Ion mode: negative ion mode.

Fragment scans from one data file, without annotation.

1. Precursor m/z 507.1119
{"mass": [111.0156,121.0261,133.0284,135.0465,137.0275,141.0203,153.0308,161.0264,165.0233,179.0408,182.0256,183.0348,188.0479,197.9495,201.0227,288.0438,316.0348,344.0309], "RelativeIntensity": [53,49,56,109,204,271,28,167,192,67,649,999,42,74,54,46,63,92]}

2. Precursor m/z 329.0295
{"mass": [103.0216,115.0213,119.0182,130.0076,131.0188,143.0184,147.0078,158.0048,159.0166,171.0133,185.9935,187.0085,199.0079,215.0086,227.0058,242.9994,270.9945,298.9872], "RelativeIntensity": [176,118,56,20,367,154,22,21,371,186,23,607,108,530,22,859,999,56]}

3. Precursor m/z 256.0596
{"mass": [101.0361,129.0358,145.0279,158.0437,159.0437,167.0568,170.0346,171.0445,184.0614,185.0634,185.1393,195.0535,213.0652], "RelativeIntensity": [36,28,69,165,30,79,22,21,161,999,21,142,40]}

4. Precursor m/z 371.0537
{"mass": [101.0395,113.0402,129.0396,141.0356,143.0566,145.0327,153.0154,169.0296,169.0676,171.0448,173.0257,193.0284,195.0617,245.0730,269.0656,271.0803,271.1124,282.0831,297.0633,297.0841], "RelativeIntensity": [118,37,36,84,58,999,24,162,40,49,393,23,171,21,131,298,24,21,180,25]}

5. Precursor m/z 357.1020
{"mass": [101.0212,153.0223], "RelativeIntensity": [999,682]}

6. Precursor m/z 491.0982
{"mass": [145.0312,159.0447,169.0316,171.0481,173.0276,182.0256,187.0460,195.0486,197.0275,199.0431,211.0425,271.0829,282.0726,297.0586,299.0762,310.0711,325.0603,327.0730,339.0761,343.0695,355.0748,371.0639], "RelativeIntensity": [439,44,68,55,999,58,35,116,91,44,50,114,95,61,57,47,88,39,32,36,37,32]}

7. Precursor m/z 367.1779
{"mass": [101.0407,113.0412,129.0362,129.0938,141.0366,141.1312,145.0330,155.1462,169.0340,173.0263,194.0320,195.0482,241.2236,252.0520,269.0598,269.0730,269.2176,271.0719,271.0850,285.2124,287.2253,297.0559], "RelativeIntensity": [100,47,49,50,83,149,607,54,151,283,48,165,55,58,42,87,153,46,165,96,999,114]}

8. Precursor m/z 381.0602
{"mass": [109.0586,137.0282,145.0300,155.0915,167.0569,167.0829,173.0209,173.0875,179.0540,183.0561,195.0455,195.2520,197.0445,209.0642,211.0417,213.0566,219.0474,223.0484,234.0446,235.0541,237.0682,251.0379], "RelativeIntensity": [275,999,901,414,230,233,543,338,191,157,470,366,265,414,341,303,456,400,320,435,414,268]}

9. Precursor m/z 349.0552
{"mass": [105.0333,107.0138,109.0345,123.0471,133.0327,135.0109,137.0270,145.0264,149.0257,151.0058,153.0261,167.0314,171.0541,175.0409,177.0200,193.0178,193.0343,195.0397,203.0390,205.0227,209.0480,222.0777], "RelativeIntensity": [716,586,190,780,438,670,247,325,999,666,311,361,254,155,731,815,440,244,238,613,224,151]}

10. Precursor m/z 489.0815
{"mass": [117.0355,145.0303,169.0287,171.0472,173.0270,183.0355,195.0480,197.0276,199.0399,211.0380,269.0620,271.0863,280.0688,281.0749,282.0744,294.0719,297.0652,310.0731,325.0562,341.0531,355.0715,382.0515], "RelativeIntensity": [48,655,106,51,999,35,62,105,60,48,56,75,33,39,131,54,164,110,310,207,78,63]}

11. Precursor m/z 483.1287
{"mass": [117.0366,119.0489,129.0336,145.0311,159.0472,163.0431,173.0253,174.0351], "RelativeIntensity": [50,74,32,190,27,29,87,999]}

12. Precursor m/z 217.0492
{"mass": [101.0399,103.0557,115.0525,129.0428,135.0416,143.0567,145.0316,158.0454,159.0466,159.0762,169.0345,171.0499,173.0325,187.0430,199.0414], "RelativeIntensity": [84,46,54,45,40,27,81,38,999,139,30,657,46,87,36]}
